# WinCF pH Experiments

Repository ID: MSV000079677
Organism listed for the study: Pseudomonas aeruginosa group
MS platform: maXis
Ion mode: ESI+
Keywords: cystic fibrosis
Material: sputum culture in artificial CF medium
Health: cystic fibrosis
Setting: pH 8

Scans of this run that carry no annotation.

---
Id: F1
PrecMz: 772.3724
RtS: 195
masses: [102.057, 119.078, 155.084, 183.154, 184.154, 202.091, 211.143, 213.097, 228.201, 229.163, 237.130, 300.139, 324.235, 335.200, 358.199, 359.204, 359.428, 361.194, 387.179, 399.165, 415.179, 427.236, 449.252, 450.268, 466.226, 484.234, 487.240, 492.840, 494.239, 500.014, 512.237, 624.275, 655.885, 694.150, 754.371, 772.371]
heights: [129, 162, 131, 264, 142, 140, 192, 129, 156, 144, 153, 138, 147, 156, 894, 422, 144, 162, 210, 147, 287, 149, 133, 153, 144, 133, 133, 138, 129, 160, 160, 178, 174, 135, 187, 1000]

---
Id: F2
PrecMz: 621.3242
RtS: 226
masses: [101.071, 105.065, 129.075, 129.100, 136.071, 189.121, 205.063, 240.154, 246.180, 258.150, 261.157, 265.155, 286.138, 320.131, 351.289, 355.253, 358.157, 372.247, 376.960, 388.209, 399.227, 405.096, 405.217, 433.211, 434.199, 466.232, 483.104, 492.287, 501.268, 530.343, 574.104, 585.240, 611.452, 612.814, 614.360, 621.328]
heights: [405, 326, 365, 365, 646, 354, 332, 337, 483, 309, 360, 315, 629, 713, 337, 303, 326, 343, 309, 303, 803, 309, 899, 1000, 438, 303, 303, 332, 348, 309, 354, 405, 298, 399, 303, 826]

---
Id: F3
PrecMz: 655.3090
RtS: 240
masses: [84.047, 116.073, 120.084, 130.066, 133.084, 159.104, 194.012, 201.120, 203.102, 204.105, 214.093, 231.096, 233.161, 243.127, 263.106, 277.152, 287.155, 300.156, 302.171, 327.141, 328.107, 341.185, 342.217, 362.192, 373.231, 399.186, 403.986, 404.405, 463.238, 470.949, 502.235, 549.261, 560.522, 573.163, 589.964, 652.368]
heights: [58, 74, 73, 56, 67, 79, 58, 82, 1000, 186, 57, 55, 55, 56, 66, 56, 103, 57, 97, 68, 65, 82, 58, 64, 55, 64, 75, 55, 60, 87, 56, 60, 79, 57, 65, 54]

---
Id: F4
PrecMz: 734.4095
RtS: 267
masses: [90.050, 120.080, 125.835, 143.115, 148.932, 183.146, 205.095, 224.171, 258.145, 262.115, 262.170, 286.143, 315.059, 319.155, 320.124, 351.804, 369.180, 376.197, 399.224, 405.214, 416.202, 428.239, 433.211, 434.211, 437.840, 453.115, 455.282, 471.173, 501.269, 518.297, 546.308, 576.336, 587.335, 621.325, 708.225, 734.404]
heights: [158, 284, 181, 151, 160, 146, 149, 146, 208, 146, 295, 231, 146, 149, 343, 167, 172, 167, 185, 604, 153, 160, 222, 220, 153, 144, 156, 156, 174, 233, 359, 158, 181, 153, 172, 1000]

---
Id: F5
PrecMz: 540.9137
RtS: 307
masses: [125.004, 143.993, 145.105, 153.002, 181.064, 200.955, 202.956, 210.067, 211.044, 212.960, 217.032, 225.076, 257.852, 266.968, 274.041, 279.233, 281.817, 297.963, 302.143, 323.087, 337.183, 345.025, 352.947, 353.947, 354.944, 379.033, 380.036, 381.033, 381.987, 382.034, 437.125, 446.928, 467.255, 479.006, 538.916, 540.911]
heights: [152, 157, 147, 159, 147, 259, 306, 637, 164, 184, 174, 139, 142, 147, 162, 144, 157, 192, 162, 152, 152, 167, 773, 221, 880, 791, 333, 1000, 144, 219, 164, 149, 179, 159, 214, 836]

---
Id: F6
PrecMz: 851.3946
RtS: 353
masses: [96.043, 204.088, 229.120, 295.094, 297.246, 300.266, 365.198, 366.137, 378.982, 399.840, 407.994, 435.293, 437.196, 438.190, 439.198, 440.777, 453.170, 453.202, 457.182, 475.385, 481.049, 489.100, 539.280, 565.894, 613.839, 623.068, 628.872, 658.264, 661.921, 664.378, 669.007, 689.089, 729.231, 762.881, 789.417, 813.292]
heights: [142, 183, 119, 128, 203, 156, 183, 131, 117, 131, 156, 128, 1000, 639, 355, 133, 214, 186, 156, 119, 128, 150, 136, 133, 150, 144, 144, 164, 119, 153, 150, 125, 128, 164, 158, 128]

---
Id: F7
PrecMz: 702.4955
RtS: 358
masses: [113.064, 113.933, 164.916, 184.069, 220.268, 252.161, 285.191, 287.272, 288.227, 288.291, 289.293, 290.297, 303.232, 382.123, 419.127, 466.284, 478.802, 613.145]
heights: [41, 41, 46, 103, 44, 40, 45, 52, 50, 1000, 292, 43, 41, 42, 45, 42, 49, 42]

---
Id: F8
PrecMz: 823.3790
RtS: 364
masses: [119.082, 185.067, 271.132, 280.131, 287.158, 290.174, 300.952, 315.200, 319.300, 389.291, 394.702, 395.271, 408.308, 409.172, 412.181, 413.288, 437.195, 438.198, 441.136, 476.296, 488.810, 488.872, 514.881, 524.915, 536.188, 537.588, 540.842, 573.919, 591.167, 592.177, 628.519, 662.367, 668.905, 699.802, 715.693, 803.015]
heights: [114, 116, 96, 158, 138, 96, 147, 136, 105, 138, 130, 109, 116, 221, 145, 147, 1000, 355, 132, 125, 116, 98, 138, 163, 112, 125, 100, 130, 96, 100, 98, 150, 134, 127, 98, 121]

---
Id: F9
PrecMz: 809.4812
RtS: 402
masses: [86.093, 104.113, 184.070, 185.077, 215.144, 249.058, 281.130, 292.094, 313.270, 316.327, 317.332, 321.246, 359.945, 377.193, 380.272, 393.241, 395.279, 396.279, 397.284, 399.046, 437.194, 438.198, 439.198, 454.301, 457.127, 458.271, 493.599, 496.333, 496.382, 515.323, 519.328, 551.500, 552.540, 567.101, 677.405, 805.213]
heights: [62, 80, 82, 89, 84, 82, 62, 64, 76, 64, 74, 61, 67, 65, 61, 68, 374, 233, 117, 62, 1000, 210, 100, 71, 65, 72, 67, 147, 72, 62, 86, 128, 61, 62, 72, 64]

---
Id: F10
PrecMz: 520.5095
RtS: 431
masses: [86.095, 89.058, 93.064, 98.978, 104.106, 104.124, 105.941, 107.081, 124.918, 125.003, 140.067, 149.059, 150.960, 155.012, 184.072, 205.078, 221.110, 239.201, 250.091, 256.262, 264.160, 264.267, 265.264, 270.314, 282.283, 301.141, 319.247, 321.243, 322.241, 335.080, 337.207, 343.310, 355.220, 411.274, 506.349, 518.389]
heights: [82, 72, 58, 66, 262, 67, 57, 55, 73, 56, 65, 79, 59, 62, 1000, 62, 54, 54, 54, 62, 78, 143, 59, 54, 66, 170, 64, 69, 60, 57, 71, 55, 58, 61, 73, 65]

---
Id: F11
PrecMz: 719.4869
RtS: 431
masses: [111.086, 130.064, 146.986, 184.074, 186.079, 196.033, 204.088, 247.201, 247.242, 264.269, 277.810, 283.301, 303.205, 315.144, 321.207, 322.235, 337.215, 341.262, 341.308, 343.227, 354.868, 361.241, 391.294, 419.189, 419.251, 421.232, 421.298, 422.236, 423.225, 424.213, 435.377, 484.325, 526.292, 547.292, 577.520, 579.538]
heights: [57, 59, 54, 352, 56, 57, 51, 103, 51, 57, 65, 60, 57, 51, 51, 52, 51, 50, 56, 63, 77, 50, 55, 208, 65, 1000, 63, 103, 86, 60, 60, 56, 53, 57, 262, 62]

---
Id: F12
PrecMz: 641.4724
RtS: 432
masses: [69.885, 101.107, 133.082, 151.114, 153.129, 165.123, 184.071, 193.166, 207.994, 224.111, 229.118, 235.087, 277.115, 280.238, 281.167, 294.102, 302.143, 325.206, 341.203, 342.173, 342.216, 343.184, 343.222, 343.291, 344.225, 345.235, 347.852, 361.232, 362.211, 365.132, 487.276, 500.695, 511.315, 561.390, 582.264, 639.417]
heights: [61, 67, 55, 71, 88, 77, 58, 81, 59, 65, 61, 62, 64, 68, 66, 65, 58, 59, 135, 58, 95, 60, 1000, 141, 248, 208, 75, 70, 61, 115, 58, 63, 56, 74, 79, 98]

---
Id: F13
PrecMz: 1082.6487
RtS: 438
masses: [112.984, 140.070, 184.073, 198.051, 341.307, 342.312, 354.085, 358.268, 399.201, 423.325, 442.268, 464.313, 465.332, 482.175, 482.325, 483.333, 484.347, 485.371, 486.295, 504.303, 526.296, 546.351, 580.356, 608.184, 623.356, 625.308, 645.991, 782.562, 783.560, 784.244, 784.578, 791.508, 803.713, 867.699, 908.254, 1059.195]
heights: [90, 87, 130, 108, 536, 244, 92, 85, 81, 96, 105, 79, 92, 116, 1000, 235, 85, 92, 96, 262, 87, 137, 81, 96, 110, 96, 92, 168, 87, 90, 94, 97, 94, 88, 81, 101]

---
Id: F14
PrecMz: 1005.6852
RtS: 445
masses: [104.103, 482.328, 506.354, 524.371, 524.455, 525.373, 526.289, 526.374, 527.285, 527.380]
heights: [50, 80, 40, 1000, 76, 444, 151, 72, 76, 40]

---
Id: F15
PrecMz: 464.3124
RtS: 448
masses: [89.060, 99.033, 99.055, 127.044, 128.149, 129.141, 132.005, 138.094, 139.115, 145.141, 151.111, 152.051, 161.104, 163.149, 179.996, 184.075, 188.127, 215.077, 239.142, 258.277, 294.313, 298.251, 299.141, 313.322, 319.247, 331.954, 337.256, 345.248, 374.295, 377.208, 393.278, 419.241, 461.207, 462.241, 462.309, 464.307]
heights: [275, 178, 148, 157, 166, 130, 166, 160, 163, 142, 157, 160, 181, 230, 136, 175, 184, 127, 239, 163, 239, 133, 145, 287, 178, 124, 142, 127, 178, 175, 145, 133, 196, 163, 163, 1000]

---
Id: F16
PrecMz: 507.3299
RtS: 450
masses: [104.105, 121.064, 135.116, 140.064, 140.106, 141.072, 166.063, 171.063, 184.075, 185.004, 214.122, 214.177, 228.119, 231.095, 245.233, 306.181, 325.317, 336.324, 337.154, 341.074, 341.301, 351.923, 363.301, 367.320, 368.331, 368.384, 374.179, 413.170, 421.219, 436.239, 443.351, 461.270, 462.262, 486.019, 502.034, 507.329]
heights: [71, 35, 48, 45, 36, 41, 37, 43, 35, 36, 33, 33, 35, 34, 43, 35, 33, 46, 40, 33, 38, 42, 50, 115, 41, 35, 43, 38, 59, 40, 37, 96, 38, 35, 35, 1000]

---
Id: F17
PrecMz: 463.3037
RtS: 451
masses: [64.040, 98.031, 98.094, 104.107, 109.105, 121.067, 126.943, 127.035, 137.096, 139.025, 155.009, 164.925, 166.080, 173.076, 184.083, 185.012, 199.097, 200.117, 215.095, 223.011, 228.170, 243.117, 252.262, 264.237, 267.156, 294.314, 312.322, 337.165, 337.197, 341.302, 350.310, 377.197, 391.204, 392.210, 419.287, 463.303]
heights: [49, 52, 51, 62, 51, 46, 51, 39, 55, 40, 44, 57, 45, 56, 65, 53, 105, 48, 40, 45, 53, 44, 54, 40, 46, 202, 53, 78, 48, 45, 40, 42, 40, 42, 56, 1000]

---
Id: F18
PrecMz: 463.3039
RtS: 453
masses: [81.065, 98.980, 107.042, 112.048, 139.070, 141.053, 142.056, 146.105, 156.073, 164.932, 167.039, 168.169, 179.207, 186.084, 199.092, 201.055, 211.171, 215.092, 222.021, 235.876, 294.315, 295.316, 298.262, 312.325, 316.291, 322.198, 337.160, 341.316, 347.251, 377.199, 392.289, 420.226, 421.278, 448.311, 449.247, 463.303]
heights: [25, 26, 29, 35, 24, 28, 31, 24, 34, 33, 33, 29, 32, 56, 50, 25, 24, 23, 30, 24, 156, 60, 26, 59, 27, 27, 57, 26, 24, 61, 24, 27, 24, 25, 28, 1000]

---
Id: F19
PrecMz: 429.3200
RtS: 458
masses: [83.080, 86.097, 101.061, 123.103, 132.099, 136.929, 138.993, 142.953, 163.109, 168.079, 169.042, 170.150, 174.104, 175.152, 177.165, 184.956, 199.143, 239.730, 241.111, 242.149, 252.976, 279.114, 297.281, 299.135, 302.292, 309.177, 311.300, 321.218, 324.327, 325.336, 326.335, 329.259, 384.892, 385.231, 413.143, 429.320]
heights: [41, 40, 75, 49, 32, 37, 49, 35, 32, 53, 38, 35, 35, 45, 42, 55, 37, 40, 35, 40, 33, 38, 57, 45, 37, 35, 39, 41, 231, 98, 52, 35, 43, 45, 33, 1000]

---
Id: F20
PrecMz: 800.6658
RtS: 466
masses: [64.963, 123.114, 138.057, 147.111, 164.931, 174.954, 178.126, 184.073, 204.086, 227.199, 230.091, 252.273, 253.273, 264.268, 265.269, 320.954, 338.360, 360.439, 363.260, 376.737, 391.258, 425.397, 453.276, 504.309, 590.524, 590.587, 602.591, 620.600, 621.608, 626.293, 660.611, 661.614, 663.651, 782.649, 783.677, 797.005]
heights: [90, 86, 83, 92, 100, 81, 192, 1000, 79, 85, 94, 193, 88, 235, 132, 108, 92, 81, 132, 88, 114, 85, 106, 82, 78, 89, 267, 254, 142, 83, 82, 96, 78, 162, 81, 89]

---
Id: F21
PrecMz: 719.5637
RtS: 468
masses: [123.120, 124.996, 184.073, 185.076, 186.079, 321.235, 339.153, 339.295, 349.185, 350.265, 373.246, 391.273, 421.259, 421.307, 577.517, 578.523]
heights: [40, 68, 1000, 141, 123, 78, 47, 46, 53, 65, 43, 49, 62, 40, 176, 171]

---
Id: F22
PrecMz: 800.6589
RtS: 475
masses: [61.976, 107.086, 126.049, 136.069, 184.072, 185.080, 204.086, 224.075, 231.129, 231.842, 253.317, 255.229, 260.143, 264.270, 267.131, 282.289, 305.326, 327.234, 338.261, 353.274, 380.338, 387.254, 437.287, 476.382, 558.495, 590.582, 602.588, 603.586, 604.604, 620.601, 621.606, 659.599, 661.658, 782.655, 783.673, 797.670]
heights: [75, 69, 78, 73, 1000, 223, 103, 62, 64, 67, 63, 58, 57, 253, 55, 67, 65, 59, 61, 70, 63, 75, 57, 67, 57, 78, 292, 92, 112, 127, 56, 61, 76, 143, 66, 85]

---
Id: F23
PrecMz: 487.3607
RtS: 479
masses: [79.050, 81.072, 84.078, 95.081, 117.011, 124.017, 132.126, 161.130, 172.142, 173.079, 183.044, 197.090, 211.203, 217.152, 223.044, 229.003, 230.175, 244.266, 247.201, 259.128, 266.118, 267.118, 274.007, 285.144, 296.185, 301.132, 311.302, 314.961, 337.187, 338.385, 371.252, 417.148, 432.710, 485.336, 485.450, 487.362]
heights: [87, 89, 93, 69, 64, 66, 116, 77, 104, 83, 78, 70, 118, 80, 72, 78, 86, 87, 66, 72, 83, 95, 66, 80, 80, 106, 112, 118, 72, 78, 73, 69, 81, 84, 75, 1000]

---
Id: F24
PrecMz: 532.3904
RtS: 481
masses: [84.076, 91.050, 107.063, 116.052, 120.964, 122.972, 123.114, 154.061, 161.158, 167.091, 176.998, 184.070, 195.001, 209.082, 219.105, 219.131, 222.134, 235.166, 238.095, 251.136, 252.268, 263.027, 264.266, 275.272, 277.219, 284.292, 291.120, 297.311, 331.220, 338.205, 426.431, 468.209, 489.292, 513.285, 528.812, 532.390]
heights: [101, 88, 103, 115, 95, 100, 105, 82, 147, 95, 95, 250, 100, 98, 115, 80, 105, 92, 113, 115, 93, 110, 98, 85, 172, 90, 85, 131, 88, 83, 83, 90, 182, 100, 101, 1000]

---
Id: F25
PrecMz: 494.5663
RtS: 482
masses: [102.065, 108.088, 113.134, 121.106, 133.088, 149.017, 149.131, 151.988, 153.097, 184.073, 195.174, 243.109, 245.968, 251.160, 255.175, 264.266, 268.295, 285.171, 293.209, 306.178, 307.244, 310.741, 315.179, 321.250, 323.298, 324.321, 325.303, 337.209, 381.215, 413.324, 437.200, 439.860, 446.333, 467.234, 477.829, 494.566]
heights: [62, 79, 79, 73, 66, 69, 60, 60, 86, 165, 73, 58, 64, 90, 89, 60, 79, 58, 67, 63, 65, 82, 63, 90, 90, 73, 58, 82, 59, 125, 67, 75, 59, 62, 58, 1000]

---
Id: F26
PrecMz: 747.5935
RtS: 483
masses: [72.057, 86.095, 99.108, 104.104, 109.094, 113.128, 129.062, 138.057, 153.124, 161.094, 177.925, 184.073, 185.074, 185.113, 186.076, 198.059, 204.089, 205.095, 248.883, 252.265, 264.272, 267.265, 317.251, 366.136, 392.288, 395.054, 420.251, 421.281, 603.540, 604.534, 605.549, 606.554, 607.557, 631.622, 644.935, 648.226]
heights: [50, 83, 54, 51, 56, 47, 53, 68, 56, 51, 62, 1000, 199, 63, 95, 57, 54, 61, 54, 49, 67, 49, 57, 78, 50, 50, 50, 84, 86, 118, 457, 160, 72, 50, 76, 51]

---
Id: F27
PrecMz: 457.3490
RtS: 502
masses: [83.085, 95.081, 101.069, 121.062, 125.051, 130.068, 143.084, 144.079, 147.060, 147.113, 152.071, 158.061, 168.077, 169.181, 174.147, 184.071, 202.088, 219.178, 233.133, 244.275, 251.192, 255.101, 259.063, 273.184, 275.235, 286.296, 296.201, 325.310, 378.312, 383.349, 398.311, 436.501, 438.331, 439.342, 439.388, 457.351]
heights: [141, 99, 104, 115, 113, 126, 91, 130, 122, 91, 109, 102, 102, 124, 115, 104, 106, 109, 89, 95, 148, 109, 128, 104, 88, 119, 91, 228, 95, 119, 91, 111, 184, 111, 108, 1000]

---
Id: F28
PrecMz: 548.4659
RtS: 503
masses: [93.032, 111.046, 119.084, 140.068, 174.103, 207.026, 207.169, 219.174, 220.178, 220.956, 239.258, 247.126, 263.146, 264.133, 265.142, 269.254, 270.279, 271.282, 274.194, 290.217, 291.231, 293.210, 305.229, 307.222, 332.313, 361.273, 399.808, 417.285, 501.339, 503.319, 504.308, 508.538, 545.417, 546.365, 546.411, 548.466]
heights: [135, 137, 409, 113, 125, 151, 123, 545, 177, 103, 123, 109, 125, 109, 113, 230, 437, 113, 135, 133, 111, 228, 113, 131, 123, 125, 125, 139, 111, 157, 196, 103, 222, 169, 228, 1000]

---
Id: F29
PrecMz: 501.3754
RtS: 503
masses: [101.059, 105.067, 111.076, 133.101, 146.090, 147.077, 148.094, 151.121, 158.056, 159.117, 161.961, 164.931, 184.977, 197.061, 204.108, 207.066, 247.203, 256.255, 258.283, 267.127, 301.152, 305.243, 325.076, 331.248, 342.113, 365.213, 370.891, 372.255, 383.293, 384.185, 453.368, 459.279, 461.279, 475.380, 499.289, 501.377]
heights: [67, 79, 64, 72, 74, 67, 82, 72, 73, 70, 90, 80, 74, 82, 72, 92, 67, 77, 84, 69, 76, 67, 76, 67, 96, 72, 67, 73, 77, 76, 103, 67, 67, 76, 66, 1000]

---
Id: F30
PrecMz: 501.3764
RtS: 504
masses: [81.068, 109.098, 117.067, 121.097, 131.082, 155.007, 166.980, 170.131, 173.019, 186.991, 193.127, 204.099, 258.286, 264.266, 276.109, 301.145, 305.152, 307.220, 319.218, 323.147, 325.313, 367.374, 371.220, 380.178, 381.354, 385.222, 389.259, 395.104, 403.318, 415.350, 461.249, 462.424, 467.310, 498.348, 498.566, 501.376]
heights: [108, 132, 102, 95, 95, 108, 82, 130, 93, 80, 99, 99, 89, 97, 89, 101, 82, 86, 112, 84, 99, 80, 80, 97, 114, 106, 88, 164, 119, 82, 91, 108, 80, 82, 97, 1000]

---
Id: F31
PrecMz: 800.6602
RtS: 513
masses: [86.094, 117.051, 142.020, 184.072, 185.077, 187.075, 252.274, 253.269, 254.276, 264.266, 265.273, 356.351, 475.367, 602.583, 603.589, 604.583, 620.594, 621.601, 661.611, 690.634, 741.444, 782.645]
heights: [45, 41, 43, 1000, 50, 54, 63, 142, 43, 341, 127, 44, 46, 277, 197, 92, 189, 80, 115, 42, 40, 95]

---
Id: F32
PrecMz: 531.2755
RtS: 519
masses: [107.082, 111.097, 111.112, 119.084, 121.064, 135.077, 136.039, 138.055, 151.041, 159.117, 187.057, 189.091, 190.071, 191.185, 202.035, 217.126, 221.120, 229.124, 243.078, 247.114, 249.153, 263.156, 265.175, 267.134, 269.204, 288.322, 289.264, 298.313, 306.276, 323.263, 333.249, 347.137, 406.251, 416.187, 429.327, 513.308]
heights: [139, 141, 108, 1000, 118, 106, 98, 95, 112, 139, 118, 108, 116, 118, 110, 102, 133, 95, 104, 98, 98, 98, 100, 114, 116, 108, 162, 102, 98, 110, 104, 129, 120, 137, 104, 102]

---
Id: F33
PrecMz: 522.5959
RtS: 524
masses: [79.050, 97.102, 105.065, 127.057, 131.054, 131.072, 135.115, 140.068, 147.118, 184.072, 197.044, 201.125, 211.151, 214.130, 227.147, 264.271, 265.265, 269.827, 270.284, 270.323, 282.283, 282.317, 295.162, 305.253, 318.168, 340.370, 349.198, 361.359, 381.332, 395.436, 400.142, 425.414, 494.411, 507.549, 520.334, 522.597]
heights: [68, 74, 53, 69, 97, 79, 105, 74, 61, 63, 57, 63, 111, 53, 61, 155, 64, 56, 57, 72, 67, 53, 72, 78, 62, 65, 64, 61, 64, 53, 62, 54, 58, 85, 68, 1000]

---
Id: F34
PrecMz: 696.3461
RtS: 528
masses: [139.143, 147.116, 166.108, 184.072, 185.077, 204.091, 207.115, 230.199, 238.113, 310.229, 326.174, 359.254, 369.190, 392.285, 393.087, 525.180, 551.307, 552.503, 553.563, 581.244, 581.419, 582.245, 583.255, 591.277, 637.249, 637.307, 638.312, 639.309, 642.423, 658.565, 659.286, 660.285, 660.341, 677.295, 694.199, 694.530]
heights: [47, 49, 49, 88, 49, 62, 65, 57, 49, 52, 62, 48, 50, 47, 108, 163, 48, 48, 54, 563, 48, 212, 69, 62, 62, 452, 76, 118, 49, 66, 1000, 160, 55, 66, 54, 87]

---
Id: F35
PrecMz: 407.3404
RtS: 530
masses: [96.088, 103.073, 107.046, 113.068, 115.036, 121.099, 136.074, 138.054, 140.066, 143.088, 149.095, 151.143, 156.142, 163.142, 172.029, 184.072, 185.075, 195.057, 207.209, 250.122, 250.176, 264.268, 266.167, 271.203, 278.241, 292.304, 302.218, 359.293, 361.313, 362.142, 382.360, 388.330, 389.388, 393.175, 405.293, 407.342]
heights: [60, 80, 65, 58, 65, 125, 71, 59, 58, 67, 59, 97, 69, 56, 72, 445, 123, 62, 57, 75, 95, 219, 65, 77, 89, 71, 68, 84, 87, 62, 71, 95, 62, 69, 176, 1000]

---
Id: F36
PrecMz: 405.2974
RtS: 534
masses: [77.035, 82.061, 89.056, 110.100, 115.047, 119.082, 120.095, 121.097, 123.114, 146.115, 148.070, 149.126, 164.065, 175.149, 177.164, 182.083, 184.075, 186.074, 195.088, 199.025, 209.114, 212.143, 215.174, 256.268, 264.265, 276.235, 279.180, 292.294, 309.180, 312.120, 329.291, 347.218, 349.808, 361.303, 371.298, 403.231]
heights: [516, 570, 839, 538, 548, 613, 624, 764, 591, 527, 602, 527, 817, 624, 817, 936, 548, 699, 731, 785, 656, 548, 559, 699, 1000, 538, 538, 527, 602, 742, 570, 731, 613, 570, 581, 559]

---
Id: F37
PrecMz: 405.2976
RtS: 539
masses: [85.045, 110.104, 121.071, 121.097, 123.112, 124.996, 127.073, 137.108, 148.084, 153.087, 158.066, 161.145, 166.870, 170.103, 177.125, 181.962, 182.083, 183.092, 183.122, 184.071, 191.168, 216.140, 223.151, 224.103, 237.157, 244.857, 264.272, 308.311, 353.323, 359.299, 361.277, 361.322, 363.309, 368.396, 403.320, 405.296]
heights: [313, 429, 436, 313, 460, 429, 356, 386, 411, 337, 344, 497, 429, 344, 479, 350, 620, 344, 564, 491, 319, 313, 356, 362, 331, 337, 706, 331, 337, 319, 362, 460, 405, 331, 368, 1000]

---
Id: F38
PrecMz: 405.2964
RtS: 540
masses: [82.946, 86.089, 91.050, 109.098, 111.044, 111.092, 121.099, 125.093, 133.090, 137.056, 147.113, 151.104, 155.143, 157.050, 164.103, 179.817, 180.992, 182.036, 182.085, 201.131, 203.087, 211.168, 241.135, 258.280, 264.273, 273.993, 276.149, 281.096, 305.284, 306.212, 329.294, 343.884, 385.343, 403.210, 403.317, 405.299]
heights: [376, 731, 349, 263, 296, 419, 269, 317, 280, 301, 360, 247, 263, 290, 349, 306, 253, 349, 484, 306, 328, 285, 280, 317, 527, 258, 280, 247, 333, 274, 355, 253, 296, 274, 285, 1000]

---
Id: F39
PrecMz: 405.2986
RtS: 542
masses: [94.068, 105.034, 107.086, 121.106, 123.080, 124.999, 126.957, 137.096, 152.110, 167.956, 167.999, 179.139, 182.083, 184.074, 191.100, 201.171, 205.123, 212.039, 223.133, 242.072, 264.273, 265.282, 279.267, 284.265, 293.226, 320.164, 333.246, 346.226, 359.183, 359.289, 360.303, 361.234, 387.333, 402.345, 403.318, 403.388]
heights: [793, 739, 533, 783, 620, 641, 478, 696, 663, 511, 543, 696, 674, 1000, 533, 663, 750, 543, 543, 522, 609, 587, 641, 511, 554, 500, 489, 511, 565, 522, 478, 587, 554, 630, 543, 522]

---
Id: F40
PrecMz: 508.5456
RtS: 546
masses: [47.016, 86.093, 88.069, 89.058, 102.088, 107.083, 133.062, 140.065, 149.107, 183.119, 184.074, 189.084, 197.076, 240.273, 254.282, 256.263, 256.308, 257.278, 257.303, 258.276, 268.297, 270.279, 282.314, 283.318, 284.292, 298.267, 311.203, 334.250, 355.376, 373.068, 381.252, 383.332, 435.707, 467.903, 492.545, 508.545]
heights: [24, 24, 24, 24, 25, 30, 25, 23, 23, 26, 67, 22, 22, 25, 36, 75, 29, 24, 25, 23, 24, 22, 56, 25, 45, 22, 22, 28, 24, 36, 22, 22, 23, 28, 36, 1000]
